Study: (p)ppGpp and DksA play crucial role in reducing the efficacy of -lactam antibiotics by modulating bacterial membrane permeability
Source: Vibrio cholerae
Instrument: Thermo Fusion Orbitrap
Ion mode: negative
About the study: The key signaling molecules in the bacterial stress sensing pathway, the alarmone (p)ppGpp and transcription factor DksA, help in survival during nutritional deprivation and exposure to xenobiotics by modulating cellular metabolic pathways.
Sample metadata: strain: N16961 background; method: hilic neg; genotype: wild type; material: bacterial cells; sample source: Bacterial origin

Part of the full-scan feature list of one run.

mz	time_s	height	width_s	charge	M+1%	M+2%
373.1870	72	1.7e4	11	-	-	-
315.1451	72	1.7e4	11	-	-	-
150.0017	72	1.5e4	11	-	-	-
215.1290	72	1.0e4	20	-	-	-
287.1865	72	9.7e3	7	-	-	-
301.1293	72	7.6e3	9	-	-	-
115.0035	74	4.4e4	7	-	-	-
185.0819	74	3.7e4	9	-	-	-
772.5140	74	3.6e4	7	-	-	-
113.0606	74	3.4e4	11	-	-	-
317.1607	74	3.2e4	9	-	-	-
305.1608	74	2.7e4	7	-	-	-
363.2025	74	2.5e4	7	-	-	-
146.0246	74	2.5e4	9	-	-	-
213.0171	74	2.2e4	9	-	-	-
199.1340	74	2.2e4	9	-	-	-
141.0920	74	1.8e4	11	-	-	-
241.1082	74	1.8e4	9	-	-	-
453.2269	74	1.6e4	9	-	-	-
71.0137	74	1.4e4	27	-	-	-
303.1451	74	1.4e4	7	-	-	-
387.2025	74	1.1e4	7	-	-	-
431.2286	74	9.5e3	7	-	-	-
139.0763	74	9.0e3	9	-	-	-
177.0557	76	4.1e4	7	-	-	-
200.0928	76	3.0e4	7	-	-	-
185.1183	76	2.6e4	9	-	-	-
375.2027	76	2.0e4	9	-	-	-
347.2076	76	1.9e4	7	-	-	-
317.1971	76	1.9e4	7	-	-	-
259.1553	76	1.9e4	7	-	-	-
329.1607	76	1.9e4	9	-	-	-
243.1239	76	1.9e4	11	-	-	-
201.1132	76	1.8e4	9	-	-	-
331.1764	76	1.8e4	11	-	-	-
315.1814	76	1.7e4	7	-	-	-
303.1814	76	1.6e4	7	-	-	-
227.1290	76	1.6e4	11	-	-	-
744.4823	76	1.5e4	9	-	-	-
359.2076	76	1.5e4	9	-	-	-
159.0661	76	1.4e4	16	-	-	-
357.1920	76	1.3e4	11	-	-	-
241.1446	76	1.3e4	11	-	-	-
299.1502	76	1.2e4	11	-	-	-
345.1556	76	1.2e4	7	-	-	-
433.2445	76	1.1e4	7	-	-	-
289.1294	76	1.1e4	7	-	-	-
259.1189	76	1.0e4	11	-	-	-
327.1450	76	9.7e3	7	-	-	-
371.2079	76	8.8e3	12	-	-	-
197.0819	76	8.0e3	7	-	-	-
255.1240	76	7.4e3	7	-	-	-
728.5240	77	6.0e4	11	1	52	-
196.9948	77	5.3e4	7	-	-	-
157.0869	77	5.0e4	11	-	-	-
145.0869	77	4.8e4	5	-	-	-
371.1210	77	4.6e4	5	-	-	-
297.1345	77	4.5e4	5	-	-	-
159.1025	77	3.4e4	7	-	-	-
676.4564	77	3.4e4	7	1	43	-
632.4299	77	3.4e4	7	-	-	-
730.5034	77	3.3e4	7	-	-	-
283.1189	77	3.3e4	5	-	-	-
464.2781	77	3.1e4	7	-	-	-
243.1603	77	2.9e4	7	-	-	-
700.4919	77	2.7e4	11	1	43	-
702.5086	77	2.7e4	11	-	-	-
313.1294	77	2.7e4	9	-	-	-
199.0976	77	2.2e4	12	-	-	-
173.1182	77	1.9e4	11	-	-	-
273.1345	77	1.9e4	9	-	-	-
215.0925	77	1.8e4	11	-	-	-
187.0976	77	1.8e4	12	-	-	-
257.1396	77	1.7e4	9	-	-	-
261.1346	77	1.7e4	7	-	-	-
247.0096	77	1.7e4	5	-	-	-
217.1082	77	1.6e4	7	-	-	-
173.0819	77	1.3e4	7	-	-	-
201.0769	77	1.3e4	14	-	-	-
275.1502	77	1.2e4	11	-	-	-
287.1502	77	1.2e4	11	-	-	-
245.1032	77	1.1e4	9	-	-	-
562.2549	77	1.1e4	7	-	-	-
269.1760	77	1.0e4	9	-	-	-
213.1132	77	1.0e4	11	-	-	-
429.2494	77	8.9e3	9	-	-	-
385.1871	77	8.4e3	11	-	-	-
74.0245	77	8.2e3	25	-	-	-
704.4877	79	5.2e4	9	1	44	-
550.2556	79	5.1e4	7	-	-	-
172.0073	79	4.8e4	7	-	-	-
649.7134	79	4.2e4	7	2	58	-
634.4459	79	4.0e4	9	1	48	-
313.1196	79	3.6e4	7	-	-	-
548.2400	79	3.6e4	7	-	-	-
576.2711	79	3.5e4	7	-	-	-
161.0818	79	3.5e4	11	-	-	-
227.0133	79	3.4e4	7	-	-	-
649.5531	79	3.1e4	9	-	-	-
411.3230	79	3.1e4	7	-	-	-
678.4727	79	2.8e4	7	-	-	-
488.2550	79	2.5e4	7	-	-	-
422.2317	79	2.5e4	7	-	-	-
832.5351	79	2.2e4	9	1	42	-
784.4542	79	2.1e4	9	-	-	-
245.0602	79	1.8e4	7	-	-	-
172.0403	79	1.7e4	7	-	-	-
621.5216	79	1.6e4	9	-	-	-
171.0661	79	1.6e4	12	-	-	-
703.4750	79	1.6e4	7	-	-	-
536.2398	79	1.6e4	7	-	-	-
334.1773	79	1.5e4	9	-	-	-
127.0763	79	1.4e4	11	-	-	-
409.2365	79	1.4e4	9	-	-	-
858.5504	79	1.2e4	7	-	-	-
534.2244	79	1.0e4	7	-	-	-
172.0978	81	5.3e4	7	-	-	-
614.2734	81	4.3e4	11	2	78	-
224.1657	81	3.7e4	7	-	-	-
812.4862	81	2.2e4	16	-	-	-
398.2663	81	2.1e4	7	-	-	-
157.0505	81	2.0e4	16	-	-	-
772.4540	81	1.9e4	9	-	-	-
384.2506	81	1.8e4	9	-	-	-
788.4408	81	1.7e4	7	-	-	-
314.2088	81	1.7e4	7	-	-	-
328.2244	81	1.6e4	7	-	-	-
526.2109	81	1.6e4	9	-	-	-
691.5130	81	1.6e4	14	-	-	-
623.5379	81	1.5e4	9	-	-	-
647.5373	81	1.3e4	7	-	-	-
130.0872	81	1.2e4	20	-	-	-
158.0821	81	1.1e4	18	-	-	-
85.0293	81	1.1e4	34	-	-	-
500.6580	83	5.8e4	9	2	47	-
762.4252	83	4.6e4	7	1	39	-
232.9755	83	4.4e4	14	-	-	-
462.2612	83	4.4e4	5	-	-	-
487.3058	83	4.0e4	11	-	-	-
513.6653	83	3.3e4	9	1	54	-
600.3901	83	2.7e4	7	-	-	-
99.0450	83	2.5e4	20	-	-	-
285.1822	83	2.0e4	12	-	-	-
627.2815	83	2.0e4	11	2	61	-
271.1665	83	1.8e4	14	-	-	-
185.0091	83	1.7e4	7	-	-	-
190.0543	83	1.4e4	5	-	-	-
489.3031	83	1.3e4	9	-	-	-
522.6708	83	1.3e4	11	-	-	-
836.3580	83	1.3e4	14	-	-	-
143.0349	83	1.1e4	23	-	-	-
187.0248	83	6.0e3	7	-	-	-
261.1281	83	5.6e3	16	-	-	-
374.2218	85	6.0e4	9	1	16	30
95.0249	85	4.4e4	12	-	-	-
134.0471	85	3.9e4	20	-	-	-
202.9874	85	2.7e4	16	-	-	-
176.0386	85	2.2e4	14	-	-	-
234.9759	85	2.2e4	18	-	-	-
356.1036	85	2.2e4	12	-	-	-
201.0255	85	1.7e4	16	-	-	-
261.1378	85	1.7e4	9	-	-	-
174.0230	85	1.6e4	16	-	-	-
119.0169	85	1.5e4	23	-	-	-
187.9418	85	1.0e4	9	-	-	-
342.0880	85	1.0e4	11	-	-	-
236.9713	85	9.2e3	14	-	-	-
119.9074	85	9.1e3	11	-	-	-
164.0716	85	7.0e3	14	-	-	-
143.9155	86	4.5e4	9	-	-	-
137.0243	86	4.2e4	11	-	-	-
99.9256	86	3.0e4	20	-	-	-
179.0381	86	2.0e4	16	-	-	-
673.4634	86	1.4e4	16	-	-	-
184.9857	86	1.3e4	9	-	-	-
170.9700	86	1.3e4	7	-	-	-
296.0825	86	1.2e4	12	-	-	-
275.9402	86	1.1e4	7	-	-	-
232.9505	86	1.0e4	7	-	-	-
191.0575	86	1.0e4	11	-	-	-
163.8973	86	9.8e3	9	-	-	-
171.9468	86	8.6e3	7	-	-	-
199.9783	86	8.2e3	7	-	-	-
205.9080	86	7.8e3	9	-	-	-
227.0050	86	7.5e3	18	-	-	-
234.1582	86	6.2e3	20	-	-	-
254.9681	86	6.1e3	11	-	-	-
146.9646	86	5.3e3	7	-	-	-
112.9879	88	5.2e4	14	-	-	-
118.9306	88	5.1e4	12	-	-	-
132.9463	88	4.8e4	23	-	-	-
160.9412	88	4.2e4	9	-	-	-
133.0505	88	3.5e4	11	-	-	-
144.9732	88	2.4e4	16	-	-	-
87.0450	88	2.2e4	30	-	-	-
120.9276	88	1.7e4	11	-	-	-
91.0035	88	1.7e4	21	-	-	-
116.9723	88	1.5e4	28	-	-	-
162.9381	88	1.4e4	7	-	-	-
102.9567	88	1.2e4	9	-	-	-
